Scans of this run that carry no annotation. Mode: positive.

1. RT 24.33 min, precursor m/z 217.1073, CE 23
|m/z|intensity|
|-----|-----|
|217.1069|100|
|155.0703|46|
|76.9798|17|
|74.8843|17|
|56.9701|16|
|88.0702|16|
|154.8813|15|

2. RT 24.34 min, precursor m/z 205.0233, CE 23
|m/z|intensity|
|-----|-----|
|205.0230|100|
|88.9781|18|
|199.8017|12|
|176.9913|11|
|73.9634|11|
|78.1009|10|
|53.0663|10|
|111.1061|10|

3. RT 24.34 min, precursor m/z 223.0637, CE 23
|m/z|intensity|
|-----|-----|
|223.0638|100|
|172.9126|13|
|87.9812|13|
|124.8985|12|
|178.8041|11|

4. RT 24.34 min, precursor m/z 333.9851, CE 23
|m/z|intensity|
|-----|-----|
|68.0323|100|
|204.0273|98|
|310.2437|81|
|54.2883|75|
|68.2600|75|
|62.8539|74|
|50.3268|71|
|76.6036|70|
|53.3490|70|

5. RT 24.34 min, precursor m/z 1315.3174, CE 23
|m/z|intensity|
|-----|-----|
|185.9574|100|
|1185.0677|95|
|156.1293|93|
|395.7739|91|

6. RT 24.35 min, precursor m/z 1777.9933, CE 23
|m/z|intensity|
|-----|-----|
|1764.3572|100|
|1293.2107|93|
|343.2687|88|
|1111.0811|75|
|302.5020|73|
|259.0319|73|
|518.8406|72|

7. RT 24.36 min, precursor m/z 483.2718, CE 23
|m/z|intensity|
|-----|-----|
|112.1690|100|
|66.0327|98|
|74.8652|97|
|58.5270|96|
|418.4473|96|
|65.5920|95|
|125.3877|92|
|71.2510|91|

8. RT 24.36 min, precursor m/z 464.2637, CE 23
|m/z|intensity|
|-----|-----|
|321.0646|100|
|104.9144|92|
|66.0578|82|
|128.1534|82|
|69.9922|81|
|106.0995|81|
|259.2716|79|
|339.3170|79|
|124.0831|78|
|115.0311|78|
|153.9860|72|

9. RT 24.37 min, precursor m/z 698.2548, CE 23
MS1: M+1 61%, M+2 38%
|m/z|intensity|
|-----|-----|
|295.1035|100|
|369.1217|81|
|239.0955|78|
|221.0849|43|
|557.9046|40|
|117.0303|37|
|149.0442|34|
|157.8901|29|

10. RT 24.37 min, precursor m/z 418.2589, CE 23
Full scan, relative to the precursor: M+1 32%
|m/z|intensity|
|-----|-----|
|202.0888|100|
|78.0857|64|
|350.8936|58|
|191.7944|55|
|85.0540|54|
|163.9514|53|
|67.0552|52|
|258.7687|47|

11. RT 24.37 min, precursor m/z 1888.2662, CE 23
|m/z|intensity|
|-----|-----|
|576.6594|100|
|507.1478|97|
|185.1656|89|
|308.2913|89|
|1384.5408|87|
|421.5457|82|
|249.1141|78|

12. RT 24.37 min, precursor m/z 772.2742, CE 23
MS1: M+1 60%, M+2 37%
|m/z|intensity|
|-----|-----|
|239.0952|100|
|107.9669|95|
|295.1029|91|
|743.8820|76|
|171.8597|75|
|253.8669|68|
|681.9159|65|
|206.8770|63|
|163.1843|61|
|284.9905|60|
|83.9309|58|
|286.3240|58|

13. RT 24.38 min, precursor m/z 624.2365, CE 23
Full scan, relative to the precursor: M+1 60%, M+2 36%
|m/z|intensity|
|-----|-----|
|124.8541|100|
|260.1390|98|
|368.9132|94|
|100.0441|94|
|90.9104|93|
|165.1325|87|

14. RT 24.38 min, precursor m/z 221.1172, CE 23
|m/z|intensity|
|-----|-----|
|221.1172|100|
|90.9766|39|
|84.8811|7|
|58.9795|6|
|118.0923|5|

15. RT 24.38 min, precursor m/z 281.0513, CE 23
|m/z|intensity|
|-----|-----|
|281.0513|100|
|186.1554|65|
|184.9650|63|
|137.1596|62|
|97.9421|62|
|118.9895|61|

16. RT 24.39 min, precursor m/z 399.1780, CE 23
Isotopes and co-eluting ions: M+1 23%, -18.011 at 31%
|m/z|intensity|
|-----|-----|
|399.1775|100|
|106.9141|3|
|126.9275|2|
|309.8014|2|

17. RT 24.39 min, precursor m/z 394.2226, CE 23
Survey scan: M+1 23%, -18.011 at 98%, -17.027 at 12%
|m/z|intensity|
|-----|-----|
|206.2536|100|
|87.1068|94|
|116.1452|92|
|362.4439|90|
|215.9967|84|

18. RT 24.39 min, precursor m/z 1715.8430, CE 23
|m/z|intensity|
|-----|-----|
|540.3853|100|
|1042.6581|98|
|330.6417|90|
|1129.4897|87|

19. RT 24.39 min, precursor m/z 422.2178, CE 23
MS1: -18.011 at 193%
|m/z|intensity|
|-----|-----|
|71.0921|100|
|53.9321|93|
|313.7279|93|
|136.1755|86|
|99.9276|83|
|67.0414|81|

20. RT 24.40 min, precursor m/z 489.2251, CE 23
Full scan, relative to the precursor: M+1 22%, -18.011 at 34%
|m/z|intensity|
|-----|-----|
|489.2252|100|
|418.9948|10|
|462.8725|7|
|65.0701|7|
|114.1363|6|
|69.0108|6|
|306.8375|6|

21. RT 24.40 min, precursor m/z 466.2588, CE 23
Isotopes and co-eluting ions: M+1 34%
|m/z|intensity|
|-----|-----|
|376.0221|100|
|131.2388|96|
|232.3685|88|
|248.6765|87|
|79.5704|84|
|130.7054|82|
|56.7440|81|
|280.4283|80|
|59.3755|80|
|68.5207|80|
|112.6136|80|
|98.8320|78|
|64.7871|77|
|90.2086|77|
|79.6914|73|

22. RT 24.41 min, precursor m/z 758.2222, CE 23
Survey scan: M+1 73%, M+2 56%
|m/z|intensity|
|-----|-----|
|299.0615|100|
|429.0883|70|
|503.1074|60|
|355.0700|53|
|415.0371|46|
|359.0286|35|
|281.0511|31|
|221.0849|17|
|225.0433|16|
|239.0954|15|
|341.0196|13|
|758.2196|13|
|167.0556|13|
|149.0449|9|
|202.0888|6|
|295.1036|6|
|359.0550|5|
|562.0295|4|

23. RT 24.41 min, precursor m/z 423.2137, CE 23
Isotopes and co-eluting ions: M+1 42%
|m/z|intensity|
|-----|-----|
|423.2142|100|
|231.9639|9|
|89.0593|7|
|346.8483|6|
|69.0486|6|
|78.9228|6|
|103.1148|6|

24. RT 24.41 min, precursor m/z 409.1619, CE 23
|m/z|intensity|
|-----|-----|
|409.1617|100|
|172.0152|24|
|325.8239|21|
|305.2346|18|
|178.0172|18|
|99.0749|16|

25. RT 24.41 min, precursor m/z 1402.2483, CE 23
|m/z|intensity|
|-----|-----|
|593.4857|100|
|202.0658|84|
|291.9206|77|
|440.3018|75|
|1277.6461|72|
|944.2526|72|
|1052.5099|71|
|678.2980|66|
|432.8408|65|
|441.9079|62|
|370.0855|60|

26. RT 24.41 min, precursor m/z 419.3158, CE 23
|m/z|intensity|
|-----|-----|
|306.8360|100|
|350.8932|100|
|382.8807|79|
|180.8187|69|

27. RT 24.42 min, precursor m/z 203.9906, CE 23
|m/z|intensity|
|-----|-----|
|203.9905|100|
|146.8942|15|

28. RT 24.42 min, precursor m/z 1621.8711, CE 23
|m/z|intensity|
|-----|-----|
|202.0887|100|
|736.2695|81|
|399.8498|76|
|600.4376|72|
|255.9796|71|
|620.6641|67|
|406.7397|66|
|265.7649|65|

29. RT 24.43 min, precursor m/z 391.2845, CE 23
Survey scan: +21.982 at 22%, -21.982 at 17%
|m/z|intensity|
|-----|-----|
|335.8764|100|
|203.8446|98|
|376.9863|96|
|151.0236|93|
|208.9332|90|
|121.9437|88|

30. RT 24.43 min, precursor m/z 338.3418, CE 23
|m/z|intensity|
|-----|-----|
|338.3419|100|
|73.9633|36|
|197.0103|35|
|96.1107|34|
|315.8364|30|

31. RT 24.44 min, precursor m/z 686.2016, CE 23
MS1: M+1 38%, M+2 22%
|m/z|intensity|
|-----|-----|
|432.0856|100|
|203.0857|65|
|431.0867|60|
|430.0876|50|
|356.0698|27|
|360.0308|20|
|361.0245|17|
|355.0699|16|
|236.2939|15|
|375.0152|14|
|240.9344|14|
|358.0685|14|
|93.0604|14|
|624.2337|13|
|217.7518|13|
|233.0892|12|

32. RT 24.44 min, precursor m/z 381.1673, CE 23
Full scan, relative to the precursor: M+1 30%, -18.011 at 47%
|m/z|intensity|
|-----|-----|
|381.1670|100|
|87.9245|5|
|111.0323|5|
|104.1371|5|

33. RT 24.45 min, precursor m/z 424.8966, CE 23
|m/z|intensity|
|-----|-----|
|288.9221|100|
|65.0244|90|
|282.1436|85|
|414.9083|83|

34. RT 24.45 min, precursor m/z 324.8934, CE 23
|m/z|intensity|
|-----|-----|
|203.0855|100|
|242.7699|19|
|74.0918|19|
|192.8674|18|
|61.0496|17|

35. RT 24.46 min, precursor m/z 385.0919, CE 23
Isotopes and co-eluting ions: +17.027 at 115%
|m/z|intensity|
|-----|-----|
|385.0921|100|
|105.0861|23|
|155.1072|22|
|86.9719|19|
|204.1195|17|
|296.2727|16|
|265.9421|16|
|168.0616|16|
|53.8949|15|
|177.0640|15|

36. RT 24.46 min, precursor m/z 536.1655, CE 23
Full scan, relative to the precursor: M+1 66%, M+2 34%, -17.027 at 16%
|m/z|intensity|
|-----|-----|
|299.0615|100|
|415.0356|45|
|503.1073|39|
|281.0506|19|
|120.0968|18|
|359.0272|17|
|205.2491|15|
|223.1252|15|
|254.9383|15|
|533.3413|14|

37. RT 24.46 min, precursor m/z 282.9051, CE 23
|m/z|intensity|
|-----|-----|
|220.1465|100|
|73.9121|98|

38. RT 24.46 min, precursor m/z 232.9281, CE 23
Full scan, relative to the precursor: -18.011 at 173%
|m/z|intensity|
|-----|-----|
|219.9210|100|
|190.2126|80|

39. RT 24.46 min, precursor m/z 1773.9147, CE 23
|m/z|intensity|
|-----|-----|
|228.9377|100|
|1620.5195|99|
|467.6306|87|
|191.1364|80|
|150.5323|67|

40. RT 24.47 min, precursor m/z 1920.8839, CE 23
|m/z|intensity|
|-----|-----|
|1682.8433|100|
|1858.0721|98|
|1179.0795|91|
|197.7666|86|
|1695.4253|86|
|303.7018|80|
|482.2171|79|
|157.0018|78|
|279.9430|78|
|155.4790|78|

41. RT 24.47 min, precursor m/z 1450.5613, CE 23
|m/z|intensity|
|-----|-----|
|1068.0760|100|
|269.2627|97|
|455.4170|92|
|1333.9498|87|
|983.4755|87|
|706.2595|86|
|891.8566|81|
|271.8799|80|
|849.4468|78|

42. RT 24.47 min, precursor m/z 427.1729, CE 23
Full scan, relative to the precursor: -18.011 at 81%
|m/z|intensity|
|-----|-----|
|427.1710|100|
|61.6840|19|
|68.4956|19|
|71.6259|19|
|81.6318|17|
|68.9756|17|
|136.0258|17|
|76.2191|17|
|183.6517|17|
|68.1291|16|
|57.3760|16|
|123.6921|16|

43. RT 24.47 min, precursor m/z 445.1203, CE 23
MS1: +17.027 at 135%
|m/z|intensity|
|-----|-----|
|359.0282|100|
|341.0188|38|
|233.8328|35|
|222.7803|33|
|395.9615|32|
|57.9930|28|
|60.0050|28|

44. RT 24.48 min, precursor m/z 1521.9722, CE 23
|m/z|intensity|
|-----|-----|
|1521.9761|100|
|1347.5034|29|
|210.0518|27|
|495.5470|26|
|184.0768|25|
|489.8003|25|
|271.4016|25|
|369.9154|24|
|331.1014|22|

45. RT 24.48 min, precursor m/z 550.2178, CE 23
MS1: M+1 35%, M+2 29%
|m/z|intensity|
|-----|-----|
|206.5496|100|
|143.4506|81|
|248.2125|80|
|69.2840|75|
|428.5227|69|

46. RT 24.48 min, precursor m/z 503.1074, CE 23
|m/z|intensity|
|-----|-----|
|299.0630|100|
|415.0366|88|
|149.0451|37|
|167.0556|32|
|281.0526|31|
|87.0202|25|
|114.1443|24|
|499.4952|24|
|62.0557|23|
|239.0933|23|
|344.9778|23|
|153.9528|22|
|190.9870|21|
|76.0643|21|
|129.1393|21|
|140.8917|21|
|69.0930|20|
|457.8068|20|

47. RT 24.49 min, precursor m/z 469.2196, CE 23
|m/z|intensity|
|-----|-----|
|469.2202|100|
|282.3365|37|
|127.0466|36|
|89.9833|29|

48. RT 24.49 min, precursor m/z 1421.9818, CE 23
|m/z|intensity|
|-----|-----|
|1421.9786|100|
|999.3500|20|
|993.0460|20|
|1311.1294|19|
|999.2018|16|
|450.0101|16|
|204.8366|16|
|281.7551|15|

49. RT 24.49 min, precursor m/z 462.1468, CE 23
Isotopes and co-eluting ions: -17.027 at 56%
|m/z|intensity|
|-----|-----|
|401.8968|100|
|173.0117|86|
|233.8274|80|
|50.9555|74|

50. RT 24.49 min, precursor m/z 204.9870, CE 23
|m/z|intensity|
|-----|-----|
|204.9871|100|
|88.9783|18|
|70.1031|9|
|109.9179|9|
|85.9784|9|
|52.0699|7|
|104.1275|7|

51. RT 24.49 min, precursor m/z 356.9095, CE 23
|m/z|intensity|
|-----|-----|
|129.8983|100|
|68.0485|93|
|95.1134|92|
|132.0763|91|
|187.1031|86|

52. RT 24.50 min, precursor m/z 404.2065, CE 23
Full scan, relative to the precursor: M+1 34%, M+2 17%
|m/z|intensity|
|-----|-----|
|88.9784|100|
|161.0727|77|
|342.9966|68|
|111.0135|67|
|53.9177|63|
|386.2990|60|
|83.0188|59|
|177.1208|58|
|263.1032|58|
|395.7777|54|
|305.7242|54|

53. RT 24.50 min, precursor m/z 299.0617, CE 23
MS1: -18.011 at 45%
|m/z|intensity|
|-----|-----|
|299.0622|100|
|71.0544|32|
|280.0709|32|
|294.0169|31|
|261.8255|28|

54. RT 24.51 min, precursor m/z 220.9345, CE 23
|m/z|intensity|
|-----|-----|
|90.9766|100|
|174.1980|13|
|77.9081|12|

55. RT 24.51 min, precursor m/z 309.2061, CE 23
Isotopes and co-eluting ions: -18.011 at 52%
|m/z|intensity|
|-----|-----|
|53.4289|100|
|189.9565|76|
|70.2001|74|
|226.1099|74|
|66.3592|71|

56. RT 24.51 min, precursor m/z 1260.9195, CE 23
|m/z|intensity|
|-----|-----|
|647.7756|100|
|241.1516|100|
|843.4000|96|
|961.9304|90|
|665.0479|89|
|208.9842|84|
|781.0060|84|
|596.6784|83|
|1053.7227|79|
|150.0636|78|

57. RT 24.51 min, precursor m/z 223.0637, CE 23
|m/z|intensity|
|-----|-----|
|223.0638|100|
|69.0402|9|

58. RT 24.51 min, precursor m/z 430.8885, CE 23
|m/z|intensity|
|-----|-----|
|361.0276|100|
|360.0307|49|
|403.6759|46|
|212.8624|43|
|373.2231|40|
|73.0469|40|
|314.2131|40|
|217.2211|39|
|220.7468|37|
|118.9792|36|

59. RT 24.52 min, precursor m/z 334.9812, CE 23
|m/z|intensity|
|-----|-----|
|205.0235|100|
|171.8159|68|
|246.8218|60|
|271.9986|57|
|206.8007|56|
|154.0201|55|
|306.7246|55|
|181.0294|55|
|143.8990|50|

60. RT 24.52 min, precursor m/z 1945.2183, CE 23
|m/z|intensity|
|-----|-----|
|202.0656|100|
|1781.0792|86|
|1588.2665|66|
|593.6194|60|
|263.8041|59|
|154.4506|58|

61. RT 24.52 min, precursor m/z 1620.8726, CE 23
|m/z|intensity|
|-----|-----|
|1048.0682|100|
|1434.2789|94|
|987.2193|92|
|580.3947|87|
|413.7540|81|
|333.2088|80|
|168.1689|77|
|158.4275|77|

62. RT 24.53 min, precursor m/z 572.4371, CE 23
|m/z|intensity|
|-----|-----|
|488.8458|100|
|82.3837|99|
|77.5428|86|
|239.7245|85|
|67.0115|81|

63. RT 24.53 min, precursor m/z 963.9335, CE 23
|m/z|intensity|
|-----|-----|
|107.9669|100|
|610.3500|92|
|123.8423|76|
|149.8242|75|
|363.0302|74|
|159.8029|71|
|134.1192|69|
|458.1782|68|
|357.9755|68|
|101.1348|64|
|289.7992|61|

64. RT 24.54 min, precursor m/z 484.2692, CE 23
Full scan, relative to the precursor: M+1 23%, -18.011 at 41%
|m/z|intensity|
|-----|-----|
|484.2755|100|
|52.9257|42|
|444.0898|41|
|307.7378|40|
|156.1983|39|
|372.1037|37|
|311.9636|36|
|198.9448|36|
|56.9500|36|
|104.0077|36|
|204.7558|35|

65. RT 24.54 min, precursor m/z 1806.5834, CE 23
|m/z|intensity|
|-----|-----|
|1503.8546|100|
|163.5228|96|
|1691.6279|93|
|281.0263|92|
|416.3728|89|
|233.3474|88|
|320.0813|87|
|396.9047|86|
|495.4202|86|
|253.4273|85|
|235.3294|85|
|301.4752|80|
|341.5193|78|

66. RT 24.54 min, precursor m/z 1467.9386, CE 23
|m/z|intensity|
|-----|-----|
|1447.9425|100|
|440.3534|95|
|504.6053|91|
|439.7684|89|
|163.1641|80|
|159.9165|74|

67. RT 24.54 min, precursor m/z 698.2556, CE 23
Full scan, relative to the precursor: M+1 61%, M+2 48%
|m/z|intensity|
|-----|-----|
|239.0958|100|
|295.1034|99|
|369.1220|96|
|221.0848|61|
|192.2207|50|
|663.2094|47|
|626.0104|46|
|635.5397|46|
|451.8541|42|
|475.4731|41|
|254.7243|39|

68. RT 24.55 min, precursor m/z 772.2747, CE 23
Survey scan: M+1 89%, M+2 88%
|m/z|intensity|
|-----|-----|
|202.0888|100|
|80.9478|66|
|295.1035|58|
|339.1924|55|
|724.5360|55|
|385.7855|55|
|256.8053|54|
|386.9566|53|
|255.2272|51|
|221.0876|51|

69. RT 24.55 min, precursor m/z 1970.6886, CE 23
|m/z|intensity|
|-----|-----|
|202.0888|100|
|864.0718|63|
|374.9312|60|
|1048.7318|57|
|192.9738|55|
|218.1024|54|
|173.4252|54|

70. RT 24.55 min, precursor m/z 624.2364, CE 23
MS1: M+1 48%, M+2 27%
|m/z|intensity|
|-----|-----|
|295.1024|100|
|239.0944|73|
|88.9783|50|
|439.1006|48|
|599.8684|47|
|99.0173|46|
|543.2452|44|
|222.0281|42|
|361.0236|41|
|498.4123|41|
|305.9423|38|

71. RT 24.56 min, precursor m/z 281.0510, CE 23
|m/z|intensity|
|-----|-----|
|281.0508|100|
|134.8482|61|
|66.8799|59|
|241.8916|52|

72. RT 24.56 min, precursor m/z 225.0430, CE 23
|m/z|intensity|
|-----|-----|
|225.0428|100|
|202.0657|42|
|71.0246|28|
|149.8847|26|

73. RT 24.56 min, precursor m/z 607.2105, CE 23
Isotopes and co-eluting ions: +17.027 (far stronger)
|m/z|intensity|
|-----|-----|
|447.8922|100|
|95.0288|97|
|164.0022|96|
|121.9535|93|

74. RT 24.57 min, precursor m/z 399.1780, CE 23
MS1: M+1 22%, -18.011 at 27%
|m/z|intensity|
|-----|-----|
|399.1778|100|
|197.0555|3|
|180.1678|2|
|69.0457|2|
|96.8588|2|
|135.0253|2|

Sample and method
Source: Homo sapiens
Mass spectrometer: Thermo Orbitrap Exploris 240
Strain: HFF-hTERT fibroblasts
Time: 48 hours post infection
Material: cultured fibroblast cells
Treatment: HCMV infection (TB40/E-GFP)
Sample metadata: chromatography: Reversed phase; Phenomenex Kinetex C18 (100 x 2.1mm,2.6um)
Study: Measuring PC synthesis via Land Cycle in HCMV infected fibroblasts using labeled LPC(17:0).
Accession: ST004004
